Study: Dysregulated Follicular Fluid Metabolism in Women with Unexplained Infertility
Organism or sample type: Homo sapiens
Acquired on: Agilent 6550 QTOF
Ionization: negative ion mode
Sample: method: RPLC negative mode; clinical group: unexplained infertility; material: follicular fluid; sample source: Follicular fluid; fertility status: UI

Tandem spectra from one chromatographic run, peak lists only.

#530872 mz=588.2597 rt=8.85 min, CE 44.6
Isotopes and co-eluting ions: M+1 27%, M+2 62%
152.9767 <385>, 152.9939 <737>, 168.0420 <879>, 182.9651 <366>, 224.0663 <965>, 241.9657 <379>, 242.0794 <346>, 244.9867 <742>, 255.1924 <773>, 255.2284 <495>, 256.2345 <618>, 256.9348 <500>, 258.9133 <380>, 279.9905 <389>, 296.9904 <422>, 301.0117 <412>, 303.2272 <1000>, 304.2358 <678>, 339.0050 <483>, 358.9894 <400>, 359.9311 <325>, 365.0074 <347>, 365.9513 <524>, 395.9429 <380>, 404.9686 <390>, 412.9971 <349>, 420.9739 <390>, 458.9894 <412>

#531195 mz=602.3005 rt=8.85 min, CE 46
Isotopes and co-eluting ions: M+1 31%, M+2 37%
108.9012 <313>, 135.1107 <143>, 152.9947 <156>, 168.0370 <518>, 220.1391 <177>, 224.0423 <271>, 224.0672 <1000>, 227.0321 <127>, 229.1882 <156>, 234.9949 <284>, 242.0800 <253>, 243.0560 <140>, 243.9904 <141>, 255.1751 <135>, 281.0039 <126>, 283.2093 <167>, 283.2388 <420>, 310.0242 <161>, 327.2329 <290>, 328.2316 <446>, 331.0885 <139>, 331.9890 <141>, 336.9943 <129>, 342.0165 <129>, 374.9938 <146>, 390.9841 <148>, 440.9743 <248>, 442.9435 <129>

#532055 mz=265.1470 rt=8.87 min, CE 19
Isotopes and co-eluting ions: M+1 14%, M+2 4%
130.9855 <79>, 138.9997 <81>, 140.9891 <58>, 141.0391 <40>, 147.0056 <61>, 148.9964 <83>, 156.9764 <72>, 163.0009 <77>, 170.9981 <62>, 178.0301 <33>, 178.9925 <97>, 185.8491 <39>, 200.9940 <71>, 206.9992 <52>, 210.9687 <65>, 216.9427 <79>, 216.9657 <82>, 216.9857 <215>, 221.9033 <46>, 224.9936 <34>, 226.9483 <56>, 226.9903 <64>, 228.9449 <61>, 228.9933 <78>, 244.9796 <76>, 246.9461 <73>, 248.9932 <155>, 265.1462 <1000>

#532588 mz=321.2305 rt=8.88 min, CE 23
109.9599 <178>, 110.9993 <212>, 116.9942 <201>, 149.0882 <244>, 152.9928 <150>, 154.9850 <466>, 158.9678 <257>, 159.0084 <252>, 160.8699 <203>, 165.0264 <237>, 176.9950 <179>, 183.0119 <225>, 198.0283 <208>, 209.0945 <1000>, 210.0791 <135>, 214.9981 <286>, 219.0095 <296>, 230.0062 <215>, 230.9789 <146>, 234.9819 <276>, 238.9905 <152>, 252.9829 <255>, 256.9348 <143>, 262.9998 <213>, 284.9908 <483>, 285.0114 <160>, 300.9890 <346>, 302.9841 <520>

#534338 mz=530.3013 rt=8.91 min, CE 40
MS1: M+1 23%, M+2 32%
224.0680 <101>, 255.2328 <1000>, 256.2371 <189>

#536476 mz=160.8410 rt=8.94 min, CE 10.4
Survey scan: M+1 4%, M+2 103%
134.0359 <237>, 160.8408 <1000>

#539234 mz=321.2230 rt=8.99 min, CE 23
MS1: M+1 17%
140.9685 <129>, 148.9966 <108>, 163.0323 <83>, 182.9984 <252>, 183.0089 <194>, 189.0164 <148>, 194.9777 <117>, 207.0566 <182>, 209.0923 <1000>, 209.9932 <116>, 210.0947 <270>, 211.0390 <133>, 216.9619 <173>, 220.0028 <105>, 228.9880 <171>, 234.9993 <122>, 236.0349 <136>, 240.9839 <89>, 252.9932 <164>, 254.9839 <121>, 264.9849 <195>, 265.1457 <231>, 272.9901 <240>, 280.9868 <215>, 282.9816 <197>, 283.0031 <98>, 302.9822 <470>, 304.9831 <234>

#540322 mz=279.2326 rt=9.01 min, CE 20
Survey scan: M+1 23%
108.9900 <154>, 112.9844 <77>, 143.0098 <146>, 144.9907 <188>, 164.9872 <110>, 170.1599 <151>, 186.9714 <106>, 190.9919 <85>, 192.0327 <84>, 194.9933 <149>, 204.9876 <71>, 210.9837 <89>, 216.9988 <85>, 232.9677 <102>, 233.0596 <106>, 238.9960 <138>, 239.0209 <151>, 240.9901 <230>, 245.0029 <140>, 251.0349 <82>, 251.9681 <71>, 258.9966 <218>, 259.0365 <88>, 260.9912 <276>, 261.9709 <159>, 262.9964 <159>, 265.0025 <71>, 279.2323 <1000>

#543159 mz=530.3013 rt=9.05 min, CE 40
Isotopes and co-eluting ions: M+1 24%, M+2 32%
224.0691 <66>, 255.2323 <1000>, 256.2361 <189>

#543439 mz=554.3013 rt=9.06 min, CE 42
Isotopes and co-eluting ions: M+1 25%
152.9965 <54>, 168.0394 <56>, 224.0682 <131>, 279.2315 <626>, 280.2343 <137>, 281.2478 <1000>, 282.2503 <153>

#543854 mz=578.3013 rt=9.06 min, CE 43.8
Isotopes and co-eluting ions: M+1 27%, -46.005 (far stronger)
127.0555 <55>, 152.9715 <104>, 152.9938 <298>, 153.9955 <103>, 162.8399 <82>, 164.8290 <49>, 168.0397 <444>, 177.0830 <52>, 224.0676 <469>, 227.0114 <62>, 242.0771 <114>, 259.1826 <68>, 259.2319 <154>, 285.2232 <98>, 287.2184 <64>, 303.1797 <62>, 303.2309 <1000>, 304.2045 <54>, 304.2357 <151>, 305.2469 <795>, 306.2506 <409>, 307.2577 <68>, 340.9714 <78>, 352.9807 <77>, 354.9329 <59>, 396.9924 <90>, 412.9911 <57>, 421.0109 <80>

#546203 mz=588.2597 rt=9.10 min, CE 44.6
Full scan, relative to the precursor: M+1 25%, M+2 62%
152.9919 <452>, 154.8958 <234>, 173.0062 <231>, 178.9928 <354>, 204.9884 <437>, 216.9584 <357>, 247.9838 <226>, 255.2047 <445>, 255.2297 <733>, 256.2268 <487>, 259.0040 <350>, 260.9917 <383>, 301.2117 <416>, 303.2283 <588>, 305.2438 <1000>, 320.9602 <256>, 340.9837 <241>, 341.9856 <256>, 360.9883 <336>, 367.0059 <240>, 379.9659 <368>, 389.0565 <253>, 410.2760 <246>, 440.9814 <288>, 450.9835 <294>, 463.9927 <450>, 471.0096 <225>, 511.8970 <217>
